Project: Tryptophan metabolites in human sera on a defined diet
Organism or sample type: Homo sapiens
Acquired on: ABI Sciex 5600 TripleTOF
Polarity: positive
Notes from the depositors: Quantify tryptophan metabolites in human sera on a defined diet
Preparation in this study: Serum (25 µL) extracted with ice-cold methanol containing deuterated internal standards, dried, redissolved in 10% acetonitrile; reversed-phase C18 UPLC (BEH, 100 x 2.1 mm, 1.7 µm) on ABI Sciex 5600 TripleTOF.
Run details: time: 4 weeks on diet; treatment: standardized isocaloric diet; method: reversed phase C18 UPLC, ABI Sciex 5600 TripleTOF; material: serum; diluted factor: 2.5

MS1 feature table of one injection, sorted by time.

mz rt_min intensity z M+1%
121.112 9.89 1.9e2 - -
285.136 9.89 1.5e2 - -
199.193 9.89 5.3e1 - -
351.346 9.93 2.0e2 - -
237.196 9.93 2.0e2 - -
281.171 9.93 1.9e2 - -
195.141 9.93 1.8e2 - -
104.018 9.93 1.3e2 - -
85.001 9.93 1.1e2 - -
102.021 9.93 1.1e2 - -
275.194 9.93 7.0e1 - -
170.114 9.93 5.5e1 - -
197.175 9.97 5.5e2 - -
331.249 9.97 5.3e2 - -
226.205 9.97 4.0e2 - -
171.158 9.97 1.3e2 - -
193.105 9.97 8.7e1 - -
381.235 9.97 8.2e1 - -
264.159 9.97 6.9e1 - -
153.106 10.01 1.1e3 - -
135.094 10.01 5.6e2 - -
157.138 10.01 4.9e2 - -
171.118 10.01 4.6e2 - -
97.109 10.01 4.1e2 - -
267.189 10.01 3.2e2 - -
223.159 10.01 3.0e2 - -
279.194 10.01 2.8e2 - -
107.095 10.01 2.8e2 - -
332.134 10.01 2.7e2 - -
309.205 10.01 2.6e2 - -
101.971 10.01 2.4e2 - -
417.264 10.01 1.8e2 - -
301.111 10.01 1.7e2 - -
167.123 10.01 1.5e2 - -
118.133 10.01 1.4e2 - -
140.001 10.01 1.3e2 - -
211.156 10.01 1.3e2 - -
311.186 10.01 1.1e2 - -
253.137 10.01 1.0e2 - -
83.055 10.01 5.5e1 - -
